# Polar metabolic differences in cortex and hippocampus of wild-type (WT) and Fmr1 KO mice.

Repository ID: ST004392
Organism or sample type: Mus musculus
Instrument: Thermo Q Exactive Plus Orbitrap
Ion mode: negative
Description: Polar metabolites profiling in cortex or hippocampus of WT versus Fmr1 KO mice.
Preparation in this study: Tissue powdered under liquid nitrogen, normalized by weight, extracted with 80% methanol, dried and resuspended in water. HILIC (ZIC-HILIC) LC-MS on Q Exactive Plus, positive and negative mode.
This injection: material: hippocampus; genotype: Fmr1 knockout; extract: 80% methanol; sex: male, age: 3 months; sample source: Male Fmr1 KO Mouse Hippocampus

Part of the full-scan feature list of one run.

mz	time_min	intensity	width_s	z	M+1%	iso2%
198.078	0.96	9.5e4	19	-	-	-
114.018	0.96	7.2e4	31	-	-	-
149.046	0.96	7.0e4	19	-	-	-
160.051	0.96	6.9e4	19	-	-	-
96.055	0.96	6.1e4	20	-	-	-
137.035	0.96	5.9e4	26	-	-	-
183.067	0.96	5.8e4	10	-	-	-
210.078	0.96	5.8e4	28	-	-	-
125.034	0.96	5.6e4	19	-	-	-
95.024	0.96	5.6e4	36	-	-	-
108.055	0.96	5.6e4	32	-	-	-
116.024	0.96	5.0e4	18	-	-	-
212.094	0.96	4.7e4	16	-	-	-
162.078	0.96	4.0e4	18	-	-	-
164.046	0.96	3.9e4	42	-	-	-
214.073	0.96	3.9e4	18	-	-	-
135.066	0.96	3.6e4	16	-	-	-
159.030	0.96	3.3e4	13	-	-	-
200.057	0.96	2.9e4	9	-	-	-
105.045	0.98	2.2e5	18	-	-	-
82.028	0.98	1.7e5	36	-	-	-
150.066	0.98	1.7e5	36	-	-	-
136.050	0.98	1.7e5	19	-	-	-
189.077	0.98	9.9e4	35	-	-	-
172.062	0.98	6.4e4	10	-	-	-
202.073	0.98	5.4e4	10	-	-	-
200.093	0.98	4.5e4	9	-	-	-
119.024	0.98	4.5e4	18	-	-	-
158.046	0.98	3.9e4	7	-	-	-
152.045	0.98	3.4e4	36	-	-	-
130.040	1.01	2.2e5	35	-	-	-
129.091	1.01	2.1e5	45	-	-	-
121.051	1.01	2.0e5	7	-	-	-
147.067	1.01	1.3e5	29	-	-	-
177.077	1.01	7.9e4	18	-	-	-
213.089	1.01	7.5e4	12	-	-	-
134.046	1.01	7.4e4	86	-	-	-
89.013	1.01	5.2e4	10	-	-	-
190.073	1.01	4.8e4	12	-	-	-
164.082	1.01	4.3e4	12	-	-	-
174.078	1.01	4.1e4	18	-	-	-
166.061	1.01	3.1e4	26	-	-	-
142.040	1.01	2.9e4	13	-	-	-
88.039	1.06	2.3e5	22	-	-	-
115.075	1.06	2.2e5	26	-	-	-
130.086	1.06	1.5e5	15	-	-	-
143.107	1.08	2.8e5	15	-	-	-
113.034	1.13	3.0e4	28	-	-	-
138.066	1.15	7.4e4	4	-	-	-
97.039	1.15	4.6e4	18	-	-	-
184.062	1.15	3.6e4	7	-	-	-
188.939	1.15	3.4e4	61	-	-	-
168.081	1.18	2.0e5	80	-	-	-
123.901	1.18	3.9e4	32	-	-	-
143.107	1.20	2.5e5	7	-	-	-
124.006	1.20	3.2e4	76	-	-	-
105.935	1.20	3.1e4	22	-	-	-
90.008	1.23	2.3e5	12	-	-	-
91.029	1.25	2.2e5	7	-	-	-
82.040	1.25	1.5e5	6	-	-	-
110.035	1.25	8.7e4	6	-	-	-
138.066	1.25	7.8e4	6	-	-	-
86.023	1.25	7.4e4	6	-	-	-
99.019	1.25	7.0e4	6	-	-	-
111.055	1.25	5.0e4	13	-	-	-
150.030	1.25	4.6e4	6	-	-	-
123.019	1.25	4.5e4	19	-	-	-
202.073	1.25	3.8e4	18	-	-	-
183.067	1.25	3.6e4	19	-	-	-
174.078	1.25	3.4e4	6	-	-	-
88.039	1.28	2.3e5	10	-	-	-
244.906	1.28	3.4e4	29	-	-	-
96.055	1.37	6.1e4	13	-	-	-
213.089	1.37	6.0e4	6	-	-	-
160.051	1.37	5.5e4	7	-	-	-
98.507	1.37	5.5e4	7	-	-	-
95.281	1.37	4.5e4	6	-	-	-
225.089	1.37	3.8e4	6	-	-	-
190.073	1.37	3.7e4	18	-	-	-
162.078	1.37	3.5e4	4	-	-	-
778.516	1.40	3.2e5	14	1	52	16
804.531	1.40	2.8e5	12	1	59	-
747.519	1.40	2.1e5	10	1	50	-
832.515	1.40	2.1e5	10	-	-	-
882.527	1.40	1.4e5	14	-	-	-
820.526	1.40	1.2e5	16	-	-	-
782.500	1.40	7.9e4	10	-	-	-
89.618	1.40	7.7e4	4	-	-	-
781.479	1.40	7.2e4	12	-	-	-
721.503	1.40	7.2e4	12	-	-	-
904.620	1.40	7.1e4	17	-	-	-
878.499	1.40	6.9e4	9	1	71	-
855.504	1.40	5.3e4	7	-	-	-
91.395	1.40	4.8e4	10	-	-	-
769.503	1.40	4.7e4	6	-	-	-
753.448	1.40	4.5e4	7	-	-	-
89.729	1.40	3.6e4	10	-	-	-
854.498	1.40	3.6e4	6	-	-	-
797.535	1.40	3.4e4	6	-	-	-
794.513	1.40	3.3e4	6	-	-	-
489.278	1.40	3.3e4	7	1	37	-
207.139	1.40	2.9e4	7	-	-	-
441.264	1.40	2.9e4	10	2	76	-
92.727	1.42	2.5e5	12	-	-	-
833.520	1.42	2.1e5	12	-	-	-
98.396	1.42	2.0e5	14	-	-	-
809.515	1.42	1.2e5	13	-	-	-
808.510	1.42	1.2e5	12	-	-	-
92.839	1.42	1.1e5	10	-	-	-
661.440	1.42	8.0e4	9	1	59	17
463.265	1.42	7.6e4	6	2	47	-
813.548	1.42	7.4e4	10	-	-	-
92.726	1.42	6.6e4	12	-	-	-
758.498	1.42	6.3e4	10	-	-	-
423.751	1.42	5.3e4	7	-	-	-
784.514	1.42	5.2e4	6	-	-	-
98.395	1.42	5.1e4	10	-	-	-
856.511	1.42	5.0e4	10	-	-	-
410.767	1.42	4.3e4	4	-	-	-
446.331	1.42	3.9e4	14	-	-	-
355.322	1.42	3.8e4	13	-	-	-
87.394	1.42	3.4e4	7	-	-	-
349.242	1.42	3.3e4	16	-	-	-
861.547	1.42	3.3e4	6	-	-	-
861.597	1.42	3.2e4	9	-	-	-
90.061	1.42	3.2e4	7	-	-	-
98.172	1.42	3.2e4	7	-	-	-
404.761	1.43	3.1e5	10	-	-	-
465.304	1.43	2.7e5	10	1	27	-
589.867	1.43	1.0e5	9	-	-	-
641.091	1.43	7.0e4	12	1	32	-
403.753	1.43	5.2e4	9	2	37	-
383.353	1.43	4.8e4	9	-	-	-
474.258	1.43	4.5e4	9	-	-	-
381.262	1.43	3.7e4	10	-	-	-
406.270	1.43	3.4e4	7	2	74	-
449.250	1.43	3.4e4	7	-	-	-
425.258	1.43	3.1e4	20	-	-	-
596.472	1.43	3.0e4	9	-	-	-
165.040	1.45	2.6e5	19	-	-	-
321.211	1.45	2.1e5	24	-	-	-
850.573	1.45	2.0e5	16	1	50	-
881.520	1.45	1.2e5	12	-	-	-
415.753	1.45	1.2e5	10	2	60	-
98.508	1.45	9.0e4	13	-	-	-
313.079	1.45	7.8e4	18	-	-	-
362.714	1.45	5.9e4	10	2	46	-
84.503	1.45	4.6e4	10	-	-	-
339.327	1.45	4.5e4	14	-	-	-
474.362	1.45	3.7e4	13	-	-	-
795.528	1.45	3.5e4	9	-	-	-
438.746	1.45	3.2e4	9	-	-	-
199.133	1.45	3.0e4	13	-	-	-
325.168	1.45	3.0e4	9	-	-	-
114.935	1.45	2.9e4	6	-	-	-
98.619	1.45	2.9e4	6	-	-	-
418.777	1.45	1.7e5	11	2	63	-
335.188	1.45	7.4e4	23	1	23	-
427.322	1.45	7.3e4	22	1	34	-
435.288	1.45	6.8e4	13	-	-	-
585.330	1.45	6.2e4	10	1	53	19
440.761	1.45	5.8e4	10	-	-	-
402.745	1.45	5.0e4	13	2	65	-
353.216	1.45	4.8e4	12	1	27	-
519.273	1.45	3.3e4	7	2	61	-
499.271	1.45	3.1e4	9	-	-	-
329.047	1.45	3.1e4	9	-	-	-
475.263	1.45	3.0e4	10	-	-	-
417.240	1.45	3.0e4	12	-	-	-
380.255	1.47	2.5e5	10	-	-	-
393.263	1.47	2.5e5	9	-	-	-
690.905	1.47	2.2e5	10	2	69	-
812.542	1.47	2.1e5	13	-	-	-
862.610	1.47	2.0e5	19	1	54	25
223.028	1.47	1.9e5	23	-	-	-
239.059	1.47	1.7e5	26	-	-	-
405.263	1.47	1.6e5	10	2	51	-
589.365	1.47	1.6e5	7	1	22	-
85.827	1.47	9.8e4	7	-	-	-
907.640	1.47	8.4e4	14	-	-	-
498.246	1.47	8.2e4	13	-	-	-
461.735	1.47	7.1e4	16	-	-	-
89.618	1.47	6.6e4	9	-	-	-
689.897	1.47	6.3e4	9	-	-	-
909.550	1.47	5.6e4	12	-	-	-
734.498	1.47	5.3e4	7	-	-	-
860.530	1.47	4.8e4	10	-	-	-
876.589	1.47	4.7e4	12	-	-	-
483.729	1.47	4.6e4	6	-	-	-
87.618	1.47	4.2e4	10	-	-	-
783.502	1.47	3.6e4	9	-	-	-
749.526	1.47	3.3e4	9	-	-	-
463.211	1.47	3.2e4	10	-	-	-
563.280	1.47	7.9e4	12	2	68	-
407.257	1.47	6.5e4	23	-	-	-
296.296	1.47	5.2e4	16	-	-	-
432.756	1.47	4.0e4	10	-	-	-
443.247	1.47	4.0e4	10	-	-	-
378.745	1.47	3.0e4	12	-	-	-
424.253	1.47	3.0e4	7	-	-	-
311.296	1.49	1.4e5	16	-	-	-
965.517	1.49	1.2e5	12	-	-	-
307.195	1.49	1.1e5	20	-	-	-
81.044	1.49	6.4e4	12	-	-	-
860.593	1.49	6.2e4	13	-	-	-
816.576	1.49	5.9e4	10	-	-	-
149.009	1.49	5.7e4	10	-	-	-
381.231	1.49	5.5e4	23	-	-	-
198.078	1.49	4.9e4	7	-	-	-
96.968	1.49	3.5e4	9	-	-	-
886.602	1.49	3.1e4	12	-	-	-
468.239	1.50	3.2e5	12	2	48	-
481.749	1.50	1.3e5	16	-	-	-
477.226	1.50	1.1e5	10	2	64	-
297.047	1.50	5.2e4	22	-	-	-
407.784	1.50	4.7e4	13	2	59	-
690.399	1.50	4.6e4	10	-	-	-
435.206	1.50	4.1e4	14	-	-	-
462.237	1.50	3.6e4	14	-	-	-
890.639	1.52	2.4e5	19	1	52	-
497.242	1.52	2.2e5	15	2	78	-
880.612	1.52	7.8e4	20	-	-	-
733.905	1.52	5.9e4	6	-	-	-
450.184	1.52	5.7e4	15	-	-	-
114.018	1.52	5.6e4	14	-	-	-
341.270	1.52	3.5e4	29	-	-	-
496.234	1.52	3.3e4	12	-	-	-
515.265	1.52	3.0e4	12	-	-	-
327.180	1.52	2.0e5	20	-	-	-
481.246	1.52	1.3e5	17	-	-	-
513.236	1.52	9.8e4	14	1	34	-
370.279	1.52	4.8e4	16	-	-	-
311.187	1.52	3.7e4	12	-	-	-
325.165	1.52	3.3e4	9	-	-	-
687.425	1.52	2.9e4	11	-	-	-
85.772	1.54	2.5e5	10	-	-	-
952.499	1.54	2.4e5	13	2	101	-
802.440	1.54	2.1e5	10	1	45	-
85.827	1.54	2.0e5	9	-	-	-
283.251	1.54	1.2e5	12	-	-	-
937.477	1.54	9.8e4	10	2	123	-
85.883	1.54	9.5e4	10	-	-	-
966.520	1.54	7.0e4	9	-	-	-
85.770	1.54	5.9e4	7	-	-	-
954.003	1.54	5.9e4	7	-	-	-
437.222	1.54	5.6e4	17	-	-	-
779.928	1.54	5.4e4	11	-	-	-
457.247	1.54	5.2e4	13	2	80	-
328.236	1.54	3.9e4	20	-	-	-
300.152	1.54	3.1e4	14	-	-	-
584.358	1.55	7.0e4	32	-	-	-
625.320	1.55	5.6e4	10	-	-	-
469.242	1.55	5.6e4	13	-	-	-
419.257	1.55	4.5e4	16	-	-	-
321.220	1.55	3.7e4	22	-	-	-
409.272	1.55	3.0e4	27	-	-	-
836.452	1.57	1.8e5	10	-	-	-
757.917	1.57	1.6e5	9	2	59	-
906.635	1.57	1.5e5	16	-	-	-
748.929	1.57	1.0e5	7	-	-	-
775.952	1.57	8.2e4	9	-	-	-
310.178	1.57	8.1e4	17	-	-	-
686.421	1.57	6.7e4	19	-	-	-
812.412	1.57	6.0e4	6	-	-	-
261.646	1.57	6.0e4	9	-	-	-
104.334	1.57	5.7e4	9	-	-	-
104.278	1.57	5.6e4	9	-	-	-
513.738	1.57	5.1e4	13	-	-	-
736.921	1.57	4.9e4	6	-	-	-
255.088	1.57	4.6e4	4	-	-	-
672.406	1.57	4.5e4	7	-	-	-
225.089	1.57	3.9e4	10	-	-	-
265.162	1.57	3.1e4	4	-	-	-
529.269	1.57	3.1e4	6	-	-	-
557.300	1.57	1.6e5	19	1	24	-
397.226	1.57	1.5e5	22	-	-	-
608.321	1.57	1.2e5	27	1	38	-
341.188	1.57	4.0e4	9	-	-	-
353.200	1.59	3.0e5	18	1	22	-
337.133	1.59	2.7e5	14	-	-	-
555.273	1.59	1.3e5	20	-	-	-
337.205	1.59	1.2e5	20	-	-	-
103.612	1.59	9.7e4	9	-	-	-
390.268	1.59	9.2e4	26	1	41	-
836.955	1.59	8.9e4	6	-	-	-
483.227	1.59	8.2e4	12	-	-	-
640.400	1.59	7.5e4	10	1	38	-
337.185	1.59	6.1e4	19	-	-	-
314.168	1.59	5.8e4	23	-	-	-
303.657	1.59	4.8e4	4	-	-	-
255.099	1.59	4.2e4	10	-	-	-
258.241	1.59	4.0e4	11	-	-	-
444.238	1.59	3.6e4	4	-	-	-
70.816	1.59	3.6e4	13	-	-	-
358.242	1.59	3.6e4	14	-	-	-
339.164	1.59	3.5e4	14	-	-	-
365.163	1.59	3.2e4	10	-	-	-
299.109	1.59	3.1e4	4	-	-	-
346.693	1.59	3.0e4	6	-	-	-
268.138	1.59	2.9e4	6	-	-	-
279.164	1.59	1.9e5	16	1	18	-
255.219	1.59	1.7e5	19	-	-	-
362.237	1.59	1.6e5	20	-	-	-
697.357	1.59	7.2e4	20	-	-	-
255.215	1.59	6.7e4	16	-	-	-
485.279	1.59	5.0e4	23	-	-	-
322.214	1.59	3.9e4	19	-	-	-
625.655	1.59	3.7e4	10	-	-	-
305.249	1.59	3.1e4	13	-	-	-
267.144	1.61	2.6e5	16	-	-	-
958.516	1.61	2.0e5	13	-	-	-
410.237	1.61	1.7e5	23	-	-	-
327.233	1.61	1.6e5	16	-	-	-
919.059	1.61	1.4e5	9	-	-	-
294.651	1.61	1.0e5	20	-	-	-
323.169	1.61	9.2e4	20	1	25	-
441.252	1.61	6.8e4	25	-	-	-
250.145	1.61	5.2e4	9	-	-	-
323.189	1.61	4.9e4	24	-	-	-
341.179	1.61	4.8e4	16	-	-	-
275.169	1.61	4.0e4	14	-	-	-
470.254	1.61	3.3e4	9	-	-	-
499.221	1.61	3.0e4	12	-	-	-
509.289	1.62	1.5e5	21	1	28	-
388.253	1.62	5.3e4	19	-	-	-
300.263	1.62	5.2e4	22	-	-	-
328.184	1.62	5.1e4	20	-	-	-
532.277	1.62	4.7e4	17	-	-	-
295.175	1.62	4.1e4	17	-	-	-
511.304	1.62	3.9e4	23	-	-	-
621.664	1.62	3.8e4	14	-	-	-
918.232	1.64	2.7e5	6	3	124	-
279.127	1.64	2.5e5	10	-	-	-
945.508	1.64	2.4e5	20	2	109	-
917.730	1.64	2.3e5	7	3	175	-
924.484	1.64	2.1e5	13	2	104	-
601.327	1.64	2.0e5	24	-	-	-
229.372	1.64	1.8e5	13	-	-	-
610.646	1.64	1.4e5	9	3	103	-
612.655	1.64	1.4e5	10	-	-	-
279.233	1.64	1.3e5	23	-	-	-
745.698	1.64	1.2e5	10	3	114	-
229.623	1.64	1.2e5	11	-	-	-
319.228	1.64	1.1e5	13	-	-	-
103.500	1.64	9.0e4	14	-	-	-
229.309	1.64	6.9e4	9	-	-	-
220.146	1.64	6.2e4	3	-	-	-
272.231	1.64	5.8e4	16	-	-	-
97.149	1.64	5.6e4	14	-	-	-
312.299	1.64	4.9e4	7	-	-	-
281.122	1.64	4.7e4	13	-	-	-
481.314	1.64	4.4e4	30	-	-	-
325.158	1.64	4.1e4	17	-	-	-
601.972	1.64	4.0e4	4	-	-	-
283.216	1.64	3.3e4	3	-	-	-
338.188	1.64	3.0e4	7	-	-	-
243.116	1.64	2.9e4	6	-	-	-
299.149	1.64	1.8e5	15	-	-	-
325.148	1.64	4.4e4	10	-	-	-
507.273	1.64	4.2e4	14	-	-	-
280.236	1.64	4.2e4	10	-	-	-
363.240	1.64	4.0e4	9	-	-	-
103.557	1.66	3.1e5	14	-	-	-
918.387	1.66	2.5e5	10	-	-	-
282.252	1.66	2.0e5	26	-	-	-
229.498	1.66	1.8e5	11	-	-	-
281.143	1.66	1.7e5	10	-	-	-
928.468	1.66	1.7e5	17	2	90	-
910.477	1.66	1.6e5	10	2	104	-
103.613	1.66	1.6e5	11	-	-	-
918.887	1.66	1.1e5	7	-	-	-
295.137	1.66	1.1e5	12	1	22	-
243.196	1.66	1.1e5	13	-	-	-
103.555	1.66	8.4e4	14	-	-	-
483.274	1.66	7.3e4	18	1	47	-
612.990	1.66	7.0e4	6	-	-	-
295.228	1.66	6.7e4	19	-	-	-
103.669	1.66	6.3e4	11	-	-	-
556.277	1.66	6.0e4	11	-	-	-
437.267	1.66	5.6e4	28	-	-	-
223.133	1.66	5.3e4	6	-	-	-
249.078	1.66	4.9e4	10	-	-	-
285.243	1.66	4.9e4	19	-	-	-
327.164	1.66	4.8e4	14	-	-	-
398.230	1.66	4.0e4	19	-	-	-
317.285	1.66	3.9e4	7	-	-	-
679.010	1.66	3.8e4	7	-	-	-
342.265	1.66	3.4e4	22	-	-	-
317.139	1.66	3.3e4	7	-	-	-
620.661	1.67	1.5e5	13	3	102	-
590.310	1.67	8.0e4	23	1	29	-
293.143	1.67	7.0e4	13	-	-	-
411.241	1.67	5.6e4	23	-	-	-
269.132	1.67	4.5e4	16	-	-	-
669.326	1.67	3.5e4	14	-	-	-
959.021	1.69	2.5e5	11	2	62	-
88.039	1.69	2.3e5	42	-	-	-
254.069	1.69	2.2e5	10	-	-	-
251.096	1.69	1.5e5	9	-	-	-
531.273	1.69	1.4e5	20	-	-	-
